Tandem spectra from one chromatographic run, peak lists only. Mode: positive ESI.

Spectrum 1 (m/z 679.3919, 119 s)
290.1137 ... 999
382.3913 ... 923
383.1403 ... 898
383.1806 ... 889
550.2283 ... 864
362.2655 ... 863
675.3842 ... 630
587.2816 ... 533
382.1798 ... 519
533.2608 ... 490
565.2881 ... 466
676.4541 ... 455

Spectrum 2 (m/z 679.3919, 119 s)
382.1830 ... 999
278.0764 ... 464
140.0127 ... 409
290.1170 ... 390
588.2977 ... 266
227.1442 ... 188
587.2873 ... 127
380.2012 ... 124
283.0590 ... 100
344.3008 ... 97
155.0287 ... 88
554.8292 ... 83
154.0259 ... 81
661.3836 ... 78

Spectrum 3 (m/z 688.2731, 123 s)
688.2729 ... 999
528.3557 ... 17
69.0686 ... 15
647.9720 ... 10
363.1648 ... 10
402.1847 ... 8
674.9033 ... 8
276.1115 ... 8
179.0831 ... 7
140.0677 ... 6
638.9551 ... 5
645.3955 ... 5

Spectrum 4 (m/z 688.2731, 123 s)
688.2731 ... 999
466.2013 ... 225
420.1950 ... 113
492.1771 ... 104
275.1035 ... 82
467.1997 ... 65
140.0676 ... 52
422.2079 ... 44
510.1864 ... 43
526.2161 ... 37
364.1091 ... 35
392.1508 ... 35
454.1585 ... 31
365.1457 ... 31

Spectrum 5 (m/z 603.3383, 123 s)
603.3392 ... 999
380.2215 ... 44
511.2621 ... 31
585.3282 ... 16
226.1132 ... 16
494.2531 ... 15
330.1726 ... 13
140.0675 ... 12
329.2821 ... 11
450.2685 ... 10
590.3519 ... 8
435.3024 ... 7
601.2821 ... 6

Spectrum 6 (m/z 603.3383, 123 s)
230.2505 ... 999
301.7026 ... 802
381.2219 ... 739
204.0982 ... 721
288.1534 ... 708
380.2240 ... 622
489.2676 ... 551
378.2329 ... 434
166.0815 ... 405
585.3247 ... 393
378.2479 ... 351
514.2778 ... 336
337.1904 ... 332
208.1270 ... 321

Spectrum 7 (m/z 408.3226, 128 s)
372.3460 ... 999
408.3235 ... 431
354.3387 ... 310
373.3477 ... 224
70.0667 ... 49
355.3412 ... 45
74.0578 ... 29
356.3443 ... 27
58.0626 ... 26
106.0825 ... 23
118.0827 ... 22
374.3515 ... 20
67.0544 ... 19
391.1407 ... 18

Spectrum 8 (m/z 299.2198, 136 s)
299.2200 ... 999
282.2790 ... 93
283.2758 ... 75
282.3038 ... 31
88.0723 ... 19
105.0707 ... 16
242.2717 ... 15

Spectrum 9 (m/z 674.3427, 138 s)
674.3519 ... 999
371.1617 ... 449
535.4893 ... 264
89.0556 ... 232
154.0818 ... 133
210.1214 ... 125
177.1136 ... 92
373.1501 ... 81
295.1643 ... 63
658.4812 ... 53
133.0855 ... 45
551.3768 ... 24
579.5187 ... 17

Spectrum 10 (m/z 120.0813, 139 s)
50.9963 ... 999
77.0098 ... 975
65.0098 ... 428
91.0225 ... 359
66.9996 ... 348
94.0118 ... 167
62.9954 ... 111
72.9090 ... 80
101.0052 ... 41

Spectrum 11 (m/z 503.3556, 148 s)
503.3565 ... 999
287.1395 ... 9

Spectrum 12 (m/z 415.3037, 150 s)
415.3064 ... 999
71.0829 ... 68

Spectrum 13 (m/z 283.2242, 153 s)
283.2202 ... 999
71.0853 ... 232
89.0625 ... 103
174.5136 ... 53

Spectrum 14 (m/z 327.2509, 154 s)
327.2484 ... 999
310.3087 ... 119
311.3082 ... 40
204.1100 ... 12
87.0458 ... 7
273.0747 ... 7

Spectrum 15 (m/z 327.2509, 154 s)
327.2494 ... 999
310.3099 ... 422
95.0805 ... 36
71.0833 ... 35
100.0717 ... 30
86.0583 ... 29
254.2424 ... 25
312.3143 ... 22
125.0681 ... 20
311.3296 ... 19
88.0774 ... 19
207.0737 ... 19
268.2623 ... 17
179.0825 ... 14

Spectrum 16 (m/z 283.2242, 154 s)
283.2230 ... 999
95.0858 ... 28
199.0535 ... 27
222.0655 ... 24
174.0875 ... 23
97.0982 ... 21
265.2130 ... 17

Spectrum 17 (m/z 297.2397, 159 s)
297.2388 ... 999
81.0691 ... 192
133.1002 ... 137
294.9513 ... 62
122.0961 ... 39
240.0514 ... 18

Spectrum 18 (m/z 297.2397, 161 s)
297.2360 ... 999
173.0638 ... 82

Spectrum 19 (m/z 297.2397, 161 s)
85.1039 ... 999
220.1026 ... 797
71.0886 ... 622
270.2244 ... 282
122.0904 ... 268
69.0692 ... 202

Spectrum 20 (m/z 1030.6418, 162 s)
1030.6443 ... 999

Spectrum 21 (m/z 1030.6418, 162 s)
1030.6433 ... 999

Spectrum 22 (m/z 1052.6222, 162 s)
1052.6218 ... 999
710.4358 ... 10
1034.5962 ... 7
385.1821 ... 7
289.1485 ... 7

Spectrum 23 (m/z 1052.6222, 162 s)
1052.6235 ... 999
86.0939 ... 39
729.3951 ... 28
1034.6138 ... 24
710.4320 ... 24
984.6619 ... 18
1008.6909 ... 13
671.4632 ... 13
286.1052 ... 10
808.4331 ... 9
257.1500 ... 8
921.5012 ... 8
687.4784 ... 8
1047.0844 ... 7

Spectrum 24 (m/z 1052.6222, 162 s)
1052.6202 ... 999
1034.6036 ... 85
1035.6033 ... 54
269.0826 ... 36
1034.6388 ... 32
710.4454 ... 28
671.4367 ... 27
480.2347 ... 24
365.2702 ... 21
1008.6443 ... 20
314.1380 ... 20
954.6102 ... 19
670.4332 ... 19
365.2440 ... 19

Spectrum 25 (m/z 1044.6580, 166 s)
1044.6635 ... 999

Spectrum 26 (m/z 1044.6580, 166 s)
1044.6646 ... 999
1045.1207 ... 6

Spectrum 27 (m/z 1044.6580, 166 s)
1044.6661 ... 999
707.4326 ... 9
800.4788 ... 7
931.5773 ... 5
320.2274 ... 5

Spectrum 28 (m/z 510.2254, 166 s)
59.0527 ... 999
283.2652 ... 571
256.2691 ... 520
491.0927 ... 119

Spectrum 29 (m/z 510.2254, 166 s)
256.2592 ... 999
302.2778 ... 417
283.2548 ... 327
510.2237 ... 293
86.1010 ... 290
356.2349 ... 238
283.8939 ... 128
85.1014 ... 106

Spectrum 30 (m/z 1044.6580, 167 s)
1044.6641 ... 999

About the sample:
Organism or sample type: Antarctic bacteria
MS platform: Agilent QTOF
Preparation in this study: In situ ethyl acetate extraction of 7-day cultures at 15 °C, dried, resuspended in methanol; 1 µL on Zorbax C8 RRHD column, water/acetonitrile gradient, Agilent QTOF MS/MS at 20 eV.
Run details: treatment: untreated control; medium: CGA
Project: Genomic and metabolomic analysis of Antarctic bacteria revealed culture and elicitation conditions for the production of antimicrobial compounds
